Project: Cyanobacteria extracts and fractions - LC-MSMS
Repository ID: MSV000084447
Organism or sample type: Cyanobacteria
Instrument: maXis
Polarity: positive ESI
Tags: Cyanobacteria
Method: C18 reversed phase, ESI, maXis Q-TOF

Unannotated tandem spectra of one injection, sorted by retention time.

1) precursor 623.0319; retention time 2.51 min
big peaks, above 30% of base peak: 477.986 540.004 623.032
mid-size peaks, 5-30%: 393.963 413.970 415.966 455.983 475.990 541.008 558.015

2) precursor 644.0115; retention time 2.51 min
big peaks, above 30% of base peak: 644.010
mid-size peaks, 5-30%: 393.970 582.013 592.566 602.021 622.026

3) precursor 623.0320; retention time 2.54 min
big peaks, above 30% of base peak: 477.985 540.004 623.032
mid-size peaks, 5-30%: 393.963 413.970 415.967 455.983 475.990 541.008 558.015

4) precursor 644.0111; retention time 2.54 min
big peaks, above 30% of base peak: 644.010
mid-size peaks, 5-30%: 212.971 341.207 602.024 622.030
small peaks, below 5%: 325.207 508.863

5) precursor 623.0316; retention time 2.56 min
big peaks, above 30% of base peak: 477.985 540.004 623.031
mid-size peaks, 5-30%: 393.963 413.971 415.967 455.983 475.989 541.007 558.016

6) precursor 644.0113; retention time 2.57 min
big peaks, above 30% of base peak: 602.022 644.011
mid-size peaks, 5-30%: 318.858 582.014
small peaks, below 5%: 266.870 289.090 420.909 540.003 622.027 623.034

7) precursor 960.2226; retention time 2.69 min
big peaks, above 30% of base peak: 339.184 341.200 644.008
mid-size peaks, 5-30%: 340.187 342.199 357.195 645.008
small peaks, below 5%: 344.220 622.023 632.776

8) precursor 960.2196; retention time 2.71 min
big peaks, above 30% of base peak: 339.183 644.012
mid-size peaks, 5-30%: 340.186 341.197 343.211 357.197 645.015
small peaks, below 5%: 226.943 342.205 358.201

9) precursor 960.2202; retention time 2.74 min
big peaks, above 30% of base peak: 339.184 341.199 644.010
mid-size peaks, 5-30%: 226.939 340.191 342.197 357.194 645.007
small peaks, below 5%: 343.208 345.226

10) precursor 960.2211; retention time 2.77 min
big peaks, above 30% of base peak: 339.184 341.198 644.011
mid-size peaks, 5-30%: 90.949 340.190 342.204 343.212 357.194 645.016 758.633

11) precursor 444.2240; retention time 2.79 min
big peaks, above 30% of base peak: 121.050
mid-size peaks, 5-30%: 122.053 132.020 219.132 247.130
small peaks, below 5%: 98.958 120.068 188.899 206.912 282.922

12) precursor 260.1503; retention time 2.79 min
big peaks, above 30% of base peak: 105.042 198.072 213.097
mid-size peaks, 5-30%: 103.027 199.073 214.104 214.142 242.139
small peaks, below 5%: 176.127 243.141

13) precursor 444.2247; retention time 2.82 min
big peaks, above 30% of base peak: 121.050
mid-size peaks, 5-30%: 122.052 132.021 219.133 247.129 248.132
small peaks, below 5%: 94.037 106.040 220.137 323.219

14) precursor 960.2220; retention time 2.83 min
big peaks, above 30% of base peak: 339.183 644.013
mid-size peaks, 5-30%: 340.188 341.195 342.199 357.197 622.031 645.010
small peaks, below 5%: 358.196

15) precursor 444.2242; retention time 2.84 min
big peaks, above 30% of base peak: 121.050
mid-size peaks, 5-30%: 106.037 122.053 132.019 219.133 247.130
small peaks, below 5%: 248.134

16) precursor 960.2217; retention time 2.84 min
big peaks, above 30% of base peak: 339.183 644.010
mid-size peaks, 5-30%: 340.184 341.199 342.205 645.013
small peaks, below 5%: 337.009 357.195 646.011 652.741

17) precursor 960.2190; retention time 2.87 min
big peaks, above 30% of base peak: 339.184 644.011
mid-size peaks, 5-30%: 158.942 340.187 341.129 341.198 342.208 357.193 645.018
small peaks, below 5%: 288.906

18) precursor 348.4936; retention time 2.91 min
big peaks, above 30% of base peak: 109.037 121.040 123.054 165.070 271.118
mid-size peaks, 5-30%: 129.044 137.072 157.080 188.901 244.913

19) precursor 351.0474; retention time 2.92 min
big peaks, above 30% of base peak: 109.038 123.055 141.067 351.046
mid-size peaks, 5-30%: 81.040 95.023 105.042 121.041 165.070 271.117

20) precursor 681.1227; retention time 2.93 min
big peaks, above 30% of base peak: 351.047 353.046
mid-size peaks, 5-30%: 271.117 352.050 354.049

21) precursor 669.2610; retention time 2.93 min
big peaks, above 30% of base peak: 351.047 353.046
mid-size peaks, 5-30%: 271.119 352.049 354.049 622.033
small peaks, below 5%: 339.187 341.199 343.215 602.028

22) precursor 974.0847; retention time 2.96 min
big peaks, above 30% of base peak: 351.049 353.047
mid-size peaks, 5-30%: 271.116 352.052 354.049 355.178 644.019
small peaks, below 5%: 226.935 357.188

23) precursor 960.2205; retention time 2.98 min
big peaks, above 30% of base peak: 339.185 644.011
mid-size peaks, 5-30%: 340.188 341.199 343.215 357.192 645.018 646.010
small peaks, below 5%: 622.034

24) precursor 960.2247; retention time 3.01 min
big peaks, above 30% of base peak: 339.183 341.198 644.011
mid-size peaks, 5-30%: 340.186 357.199 645.017
small peaks, below 5%: 158.943 358.199

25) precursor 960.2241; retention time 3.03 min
big peaks, above 30% of base peak: 339.182 644.011
mid-size peaks, 5-30%: 158.942 340.195 341.199 342.214 357.196 645.015
small peaks, below 5%: 337.173 567.691

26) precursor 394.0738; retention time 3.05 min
big peaks, above 30% of base peak: 312.146 394.074
mid-size peaks, 5-30%: 108.053 122.070 146.075 164.085 230.137 248.150 313.151 392.074

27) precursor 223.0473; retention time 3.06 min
big peaks, above 30% of base peak: 190.983 207.015 208.995
mid-size peaks, 5-30%: 84.930 151.003 191.984 196.959 208.014 209.992 210.993

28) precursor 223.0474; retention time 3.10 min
big peaks, above 30% of base peak: 190.982 191.982 207.016 208.019 208.995 210.990
mid-size peaks, 5-30%: 84.930 119.060 140.936 209.994

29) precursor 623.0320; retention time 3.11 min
big peaks, above 30% of base peak: 477.985 540.004 623.031
mid-size peaks, 5-30%: 331.944 393.963 413.970 415.966 455.982 475.989 558.016

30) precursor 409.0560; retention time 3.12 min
big peaks, above 30% of base peak: 109.038 409.054
mid-size peaks, 5-30%: 123.056 153.068 175.052 269.100 329.125 330.132 349.028 351.028

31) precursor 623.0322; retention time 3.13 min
big peaks, above 30% of base peak: 477.986 540.004 623.032
mid-size peaks, 5-30%: 331.944 393.963 413.970 415.966 455.983 475.989 558.016

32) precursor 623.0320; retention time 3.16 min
big peaks, above 30% of base peak: 477.985 540.004 558.015 623.032
mid-size peaks, 5-30%: 393.964 413.970 415.965 455.982 475.991 541.006

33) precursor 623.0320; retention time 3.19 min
big peaks, above 30% of base peak: 477.984 540.004 623.032
mid-size peaks, 5-30%: 331.943 393.963 413.970 415.965 455.982 475.989 558.015

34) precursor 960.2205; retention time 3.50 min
big peaks, above 30% of base peak: 339.185 341.197 644.008
mid-size peaks, 5-30%: 340.183 342.206 343.210 357.196 645.017
small peaks, below 5%: 790.943 800.847

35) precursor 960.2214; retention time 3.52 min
big peaks, above 30% of base peak: 339.185 341.199 644.013
mid-size peaks, 5-30%: 340.187 342.207 357.196 645.012
small peaks, below 5%: 158.948 653.110 725.644

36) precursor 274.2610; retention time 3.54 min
big peaks, above 30% of base peak: 274.262
mid-size peaks, 5-30%: 88.046 106.059 152.926 256.251
small peaks, below 5%: 84.930 102.063 188.951 230.226 257.255

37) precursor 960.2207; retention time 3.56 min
big peaks, above 30% of base peak: 339.184 644.009
mid-size peaks, 5-30%: 158.942 340.188 341.199 342.204 357.197 645.015
small peaks, below 5%: 547.502

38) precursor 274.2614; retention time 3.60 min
big peaks, above 30% of base peak: 256.250 274.261
mid-size peaks, 5-30%: 88.046 99.959 106.059 230.232
small peaks, below 5%: 70.033 102.062 171.096 257.249

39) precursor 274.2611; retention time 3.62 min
big peaks, above 30% of base peak: 274.261
mid-size peaks, 5-30%: 88.047 99.959 102.064 106.059 256.247
small peaks, below 5%: 84.931 136.952 170.938 206.964

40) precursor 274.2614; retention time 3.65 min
big peaks, above 30% of base peak: 274.261
mid-size peaks, 5-30%: 84.930 88.047 102.064 106.060 256.248
small peaks, below 5%: 136.949 152.923 158.903 212.927

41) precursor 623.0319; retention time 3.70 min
big peaks, above 30% of base peak: 477.985 540.004 623.033
mid-size peaks, 5-30%: 331.944 393.964 413.970 415.967 455.983 475.990 558.016

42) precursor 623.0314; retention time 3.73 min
big peaks, above 30% of base peak: 477.986 540.004 623.031
mid-size peaks, 5-30%: 331.944 393.963 413.971 415.966 455.983 475.989 558.014

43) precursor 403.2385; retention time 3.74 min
big peaks, above 30% of base peak: 343.214
mid-size peaks, 5-30%: 119.060 162.896 188.900 224.929 232.913 325.205 341.189 344.218 345.222

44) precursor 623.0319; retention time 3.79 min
big peaks, above 30% of base peak: 477.986 540.003 623.032
mid-size peaks, 5-30%: 331.944 393.963 413.971 415.966 455.981 475.989 558.014

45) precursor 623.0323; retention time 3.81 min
big peaks, above 30% of base peak: 477.985 540.004 623.032
mid-size peaks, 5-30%: 331.944 393.963 413.970 415.967 455.983 475.989 558.014

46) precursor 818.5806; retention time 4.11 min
big peaks, above 30% of base peak: 142.063 196.114 255.158 340.251 453.339 566.425 567.429
mid-size peaks, 5-30%: 114.065 454.342 568.435

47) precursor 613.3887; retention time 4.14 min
big peaks, above 30% of base peak: 165.069 167.085 613.390
mid-size peaks, 5-30%: 119.059 121.074 168.088 221.135 261.137 313.171 521.322

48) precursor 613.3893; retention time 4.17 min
big peaks, above 30% of base peak: 121.075 167.086 613.389
mid-size peaks, 5-30%: 145.079 151.052 165.069 203.124 207.124 261.133 313.171

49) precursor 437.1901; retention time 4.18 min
big peaks, above 30% of base peak: 437.188
mid-size peaks, 5-30%: 162.894 202.084 207.012 303.108 435.269

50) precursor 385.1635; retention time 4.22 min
big peaks, above 30% of base peak: 180.064 211.109
mid-size peaks, 5-30%: 154.047 212.112
small peaks, below 5%: 115.061 181.067 213.105

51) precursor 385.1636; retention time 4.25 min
big peaks, above 30% of base peak: 211.109
mid-size peaks, 5-30%: 154.046 180.065 212.112
small peaks, below 5%: 81.040 97.976 99.993 111.994 181.068 213.108

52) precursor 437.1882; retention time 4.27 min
big peaks, above 30% of base peak: 437.186
mid-size peaks, 5-30%: 180.911 215.907 394.852

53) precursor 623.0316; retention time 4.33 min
big peaks, above 30% of base peak: 477.986 540.003 623.032
mid-size peaks, 5-30%: 331.944 393.964 413.971 415.966 455.982 475.989 558.015

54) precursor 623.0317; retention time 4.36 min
big peaks, above 30% of base peak: 477.985 540.004 623.032
mid-size peaks, 5-30%: 393.963 413.970 415.965 455.983 475.989 541.008 558.014

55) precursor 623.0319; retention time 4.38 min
big peaks, above 30% of base peak: 477.985 540.004 558.015 623.032
mid-size peaks, 5-30%: 393.964 413.969 415.968 455.983 475.989 541.007

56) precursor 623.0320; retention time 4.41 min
big peaks, above 30% of base peak: 477.985 540.004 623.032
mid-size peaks, 5-30%: 331.944 393.964 413.971 415.966 455.983 475.990 558.015

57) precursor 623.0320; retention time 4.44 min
big peaks, above 30% of base peak: 477.985 540.004 623.032
mid-size peaks, 5-30%: 331.944 393.963 413.970 455.983 475.990 541.005 558.015

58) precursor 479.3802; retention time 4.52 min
big peaks, above 30% of base peak: 116.044 420.304 479.380
mid-size peaks, 5-30%: 117.048 158.059 402.295 421.306
small peaks, below 5%: 70.034 112.049 133.076

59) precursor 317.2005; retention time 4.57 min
big peaks, above 30% of base peak: 119.059 207.015 225.027
mid-size peaks, 5-30%: 105.043 117.045 133.077 171.097 223.046 226.027 299.051

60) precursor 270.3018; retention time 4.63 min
big peaks, above 30% of base peak: 186.202 270.302
small peaks, below 5%: 85.071 102.102 184.188 187.205 226.234

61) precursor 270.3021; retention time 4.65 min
big peaks, above 30% of base peak: 270.302
mid-size peaks, 5-30%: 186.203
small peaks, below 5%: 84.930 102.101 184.186 187.205

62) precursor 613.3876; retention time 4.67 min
big peaks, above 30% of base peak: 613.388
mid-size peaks, 5-30%: 135.092 165.071 175.056 183.098 221.122 315.191 519.310 520.315 521.327

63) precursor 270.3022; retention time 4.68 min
big peaks, above 30% of base peak: 186.202 270.301
small peaks, below 5%: 102.100 115.976 147.095 161.111 184.186 187.205 226.234

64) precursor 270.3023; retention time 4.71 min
big peaks, above 30% of base peak: 186.202 270.302
mid-size peaks, 5-30%: 187.210
small peaks, below 5%: 81.040 84.931 91.026 102.098 105.042 160.904 184.186

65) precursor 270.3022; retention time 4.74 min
big peaks, above 30% of base peak: 186.202 270.302
mid-size peaks, 5-30%: 187.206
small peaks, below 5%: 84.931 102.097 129.047 173.111 184.187 224.926 250.928

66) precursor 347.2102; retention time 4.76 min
big peaks, above 30% of base peak: 347.211
mid-size peaks, 5-30%: 98.949 105.042 137.040 172.934 282.266 305.159 306.160
small peaks, below 5%: 176.953 345.159

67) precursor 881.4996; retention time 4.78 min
big peaks, above 30% of base peak: 421.277 768.411 881.502
mid-size peaks, 5-30%: 245.111 308.187 393.279 422.275 461.216 769.416 853.494

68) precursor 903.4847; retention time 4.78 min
big peaks, above 30% of base peak: 903.484
mid-size peaks, 5-30%: 863.086
small peaks, below 5%: 528.171 632.808 751.024 766.562 776.797 870.497

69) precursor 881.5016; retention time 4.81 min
big peaks, above 30% of base peak: 308.189 421.276 881.499
mid-size peaks, 5-30%: 348.127 393.276 422.279 461.216 558.273 768.412 853.508

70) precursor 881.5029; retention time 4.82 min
big peaks, above 30% of base peak: 308.186 421.273 768.419 881.502
mid-size peaks, 5-30%: 348.126 393.279 461.219 558.277 769.417 853.512

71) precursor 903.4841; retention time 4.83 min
big peaks, above 30% of base peak: 903.485
small peaks, below 5%: 140.082 374.863 448.248 449.251 460.723 622.029 628.794

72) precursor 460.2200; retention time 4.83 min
big peaks, above 30% of base peak: 443.228 460.219
mid-size peaks, 5-30%: 403.676 404.177 443.728 446.218
small peaks, below 5%: 372.683 444.236 451.216 451.724

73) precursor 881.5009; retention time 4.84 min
big peaks, above 30% of base peak: 308.186 421.274 881.500
mid-size peaks, 5-30%: 348.128 393.278 422.278 461.216 558.274 768.415 853.508

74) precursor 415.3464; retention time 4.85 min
big peaks, above 30% of base peak: 115.061 116.045
mid-size peaks, 5-30%: 70.033 133.074 361.311 379.319 380.307 397.338 398.317 415.345

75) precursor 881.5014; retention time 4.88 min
big peaks, above 30% of base peak: 308.187 393.280 421.274 881.500
mid-size peaks, 5-30%: 348.130 461.219 558.272 768.413 769.421 853.503

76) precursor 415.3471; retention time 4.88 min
big peaks, above 30% of base peak: 115.062 158.072 175.098 413.343
mid-size peaks, 5-30%: 70.033 112.061 116.045 354.289 396.313 415.346

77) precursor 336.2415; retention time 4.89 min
big peaks, above 30% of base peak: 336.241
mid-size peaks, 5-30%: 145.079 214.905 259.077 283.075 287.072 318.229
small peaks, below 5%: 105.042 119.058 131.065

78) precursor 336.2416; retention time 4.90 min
big peaks, above 30% of base peak: 336.241
mid-size peaks, 5-30%: 145.078 283.072 318.228
small peaks, below 5%: 131.060 133.080 152.012 159.096 255.077 312.903

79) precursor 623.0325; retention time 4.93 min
big peaks, above 30% of base peak: 540.004 623.032
mid-size peaks, 5-30%: 393.963 413.971 415.967 455.983 475.991 477.985 541.006 558.015

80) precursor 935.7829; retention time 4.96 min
big peaks, above 30% of base peak: 420.303 479.378
mid-size peaks, 5-30%: 421.306 457.396 480.381
small peaks, below 5%: 422.310 446.832 935.778

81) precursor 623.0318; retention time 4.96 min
big peaks, above 30% of base peak: 477.985 540.004 623.033
mid-size peaks, 5-30%: 331.945 393.963 413.970 415.968 455.983 475.991 558.016

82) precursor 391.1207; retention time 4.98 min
big peaks, above 30% of base peak: 91.025 103.027 117.044 128.037 129.045 143.062 157.079 165.049 167.065 185.113

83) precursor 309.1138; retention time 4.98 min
big peaks, above 30% of base peak: 91.025 103.027 115.028 117.044 128.037 129.045 141.046 142.054 143.062 165.049

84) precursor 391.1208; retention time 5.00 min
big peaks, above 30% of base peak: 91.026 103.027 117.044 123.055 128.037 129.045 135.057 143.062 157.079 165.070

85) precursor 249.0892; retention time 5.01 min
big peaks, above 30% of base peak: 91.025 98.947 116.959
mid-size peaks, 5-30%: 79.024 105.043 115.029 117.044 128.037 129.044 134.973

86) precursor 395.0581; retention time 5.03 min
big peaks, above 30% of base peak: 123.056 129.044 135.057 165.069
mid-size peaks, 5-30%: 91.026 105.043 115.029 117.043 121.040 137.073

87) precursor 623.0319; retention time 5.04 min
big peaks, above 30% of base peak: 540.003 623.032
mid-size peaks, 5-30%: 393.964 413.972 415.966 455.983 475.990 477.985 541.007 558.016

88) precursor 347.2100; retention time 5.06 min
big peaks, above 30% of base peak: 347.210
mid-size peaks, 5-30%: 105.042 113.033 119.058 182.044 290.106 305.160 306.166 345.196 345.232

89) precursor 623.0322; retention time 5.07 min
big peaks, above 30% of base peak: 477.985 540.004 623.032
mid-size peaks, 5-30%: 393.964 413.971 415.968 455.983 475.989 541.008 558.015

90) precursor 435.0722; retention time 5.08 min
big peaks, above 30% of base peak: 109.039 143.062 148.065 213.110 295.118 432.364 433.366 435.073
mid-size peaks, 5-30%: 95.022 357.166

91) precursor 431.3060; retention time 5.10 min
big peaks, above 30% of base peak: 106.023 145.038 280.251
mid-size peaks, 5-30%: 116.008 163.050 233.211 251.222 298.263 326.258 395.283

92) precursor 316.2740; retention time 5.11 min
big peaks, above 30% of base peak: 88.047 106.059 255.218
mid-size peaks, 5-30%: 256.220 298.262
small peaks, below 5%: 70.033 95.057 107.063 299.266 316.274

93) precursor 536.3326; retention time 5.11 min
big peaks, above 30% of base peak: 536.333
mid-size peaks, 5-30%: 104.080
small peaks, below 5%: 132.078 322.205 518.322 533.365 534.369

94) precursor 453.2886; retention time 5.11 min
big peaks, above 30% of base peak: 366.253 453.289
mid-size peaks, 5-30%: 116.045 128.007 158.059 367.254 380.308 398.319 435.276
small peaks, below 5%: 129.079

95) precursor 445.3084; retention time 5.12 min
big peaks, above 30% of base peak: 445.309
mid-size peaks, 5-30%: 443.270
small peaks, below 5%: 145.078 149.075 159.096 221.019 236.132 419.175 437.182 442.257

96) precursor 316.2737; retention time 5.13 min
big peaks, above 30% of base peak: 88.046 106.059 255.217
mid-size peaks, 5-30%: 70.034 131.060 256.220 298.262
small peaks, below 5%: 107.062 145.078 299.265

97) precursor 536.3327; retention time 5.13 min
big peaks, above 30% of base peak: 536.332
mid-size peaks, 5-30%: 104.080 533.364 534.287
small peaks, below 5%: 105.082 132.077 322.067 382.221 518.319 534.372

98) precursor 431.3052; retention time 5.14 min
big peaks, above 30% of base peak: 145.038 330.248 389.222
mid-size peaks, 5-30%: 106.023 116.008 163.050 171.097 233.209 251.224 280.251

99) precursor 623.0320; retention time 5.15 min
big peaks, above 30% of base peak: 477.986 540.004 623.032
mid-size peaks, 5-30%: 331.944 393.964 413.970 415.967 455.982 475.990 558.016

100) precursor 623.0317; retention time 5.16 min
big peaks, above 30% of base peak: 477.985 540.004 623.032
mid-size peaks, 5-30%: 331.944 393.963 413.969 415.965 455.983 475.989 558.015
